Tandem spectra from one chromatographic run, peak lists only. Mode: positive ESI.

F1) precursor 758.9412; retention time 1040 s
738.585 (1000) 739.556 (448)
576.354 (299) 740.423 (212)
478.182 (189) 755.579 (185)
676.759 (141) 577.608 (140)
675.585 (136) 503.235 (128)
575.513 (124) 496.076 (121)
648.242 (116) 558.363 (114)
502.133 (100) 664.961 (95)
475.269 (93) 501.221 (93)

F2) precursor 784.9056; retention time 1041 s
722.480 (1000) 598.435 (894)
599.441 (552) 597.393 (499)
723.472 (425) 504.264 (314)
502.197 (308) 698.607 (297)
778.690 (292) 700.385 (281)
601.487 (274) 721.463 (246)
765.740 (170) 779.298 (163)
701.983 (146) 602.836 (138)
699.497 (137) 762.742 (133)

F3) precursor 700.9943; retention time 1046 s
682.645 (1000) 683.665 (446)
664.660 (179) 646.667 (55)
665.556 (47) 647.565 (41)
665.750 (32) 282.138 (30)
634.696 (28)

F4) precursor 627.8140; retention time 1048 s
477.081 (1000) 625.712 (775)
544.894 (741) 580.835 (737)
624.356 (657) 585.380 (645)
568.147 (477) 608.246 (468)
508.491 (443) 411.897 (438)
367.022 (421) 545.860 (395)
591.429 (362) 482.053 (360)
545.491 (356) 298.990 (327)
478.072 (326) 485.085 (294)

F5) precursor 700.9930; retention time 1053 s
682.647 (1000) 683.616 (464)
664.648 (136) 665.675 (63)
282.178 (62) 646.516 (41)
646.741 (30) 601.458 (26)
600.540 (23) 647.654 (23)

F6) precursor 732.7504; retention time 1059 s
631.554 (1000) 465.991 (794)
691.459 (580) 644.522 (577)
653.241 (569) 649.776 (529)
648.803 (512) 651.366 (505)
649.212 (442) 715.399 (430)
684.338 (428) 604.898 (411)
675.491 (367) 635.365 (344)
658.835 (330) 709.896 (287)
458.116 (259) 563.585 (241)

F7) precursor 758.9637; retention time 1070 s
738.530 (1000) 628.116 (745)
473.209 (744) 576.521 (548)
511.084 (523) 577.397 (467)
720.021 (350) 496.299 (332)
520.147 (305) 478.084 (288)
695.392 (276) 697.553 (269)
502.834 (217) 675.118 (205)
429.928 (198) 502.090 (195)
501.272 (178) 353.803 (177)

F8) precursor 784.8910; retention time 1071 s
737.584 (1000) 606.616 (922)
765.345 (878) 723.895 (876)
708.429 (718) 763.648 (699)
726.088 (692) 599.398 (616)
764.991 (565) 745.147 (548)
529.274 (543) 502.178 (505)
767.334 (504) 658.115 (497)
722.154 (469) 485.366 (455)
766.527 (448) 407.116 (442)

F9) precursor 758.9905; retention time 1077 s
738.556 (1000) 733.682 (516)
722.678 (501) 673.585 (427)
510.740 (408) 655.272 (378)
674.617 (366) 721.835 (352)
590.647 (337) 682.897 (324)
728.743 (323) 743.959 (323)
322.351 (319) 578.054 (290)
713.459 (253) 745.896 (215)
710.960 (212) 746.337 (211)

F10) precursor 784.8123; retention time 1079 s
561.492 (1000) 670.053 (624)
670.771 (622) 599.500 (489)
766.129 (438) 650.928 (381)
593.960 (375) 746.616 (309)
724.116 (277) 502.024 (251)
687.928 (232) 594.959 (229)
701.927 (154) 671.768 (88)
708.254 (87) 503.180 (80)
700.936 (77) 660.300 (74)

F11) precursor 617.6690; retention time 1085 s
535.615 (1000) 533.615 (310)
557.630 (167) 556.570 (152)
560.908 (111) 557.362 (100)
554.427 (92) 557.928 (90)
535.297 (87) 559.367 (87)
555.686 (81) 581.994 (79)
563.226 (73) 496.303 (71)
555.322 (68) 558.232 (67)
564.038 (58) 344.665 (56)

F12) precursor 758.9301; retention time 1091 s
717.003 (1000) 712.655 (813)
710.584 (794) 535.772 (721)
503.053 (717) 693.429 (658)
631.678 (619) 718.181 (593)
613.241 (306) 428.740 (294)
712.148 (288) 674.897 (237)
711.082 (228) 304.365 (176)
738.591 (169) 697.673 (98)
741.705 (79) 713.236 (74)

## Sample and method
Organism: Fungi
Mass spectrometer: amaZon X
Preparation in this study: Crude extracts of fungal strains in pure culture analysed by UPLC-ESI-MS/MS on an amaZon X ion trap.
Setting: root endosphere isolate
Method: UPLC-ESI-MS/MS, amaZon X
Material: crude extract of pure fungal culture
Study: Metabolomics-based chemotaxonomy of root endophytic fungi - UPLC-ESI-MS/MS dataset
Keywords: Endophytes, Fungi
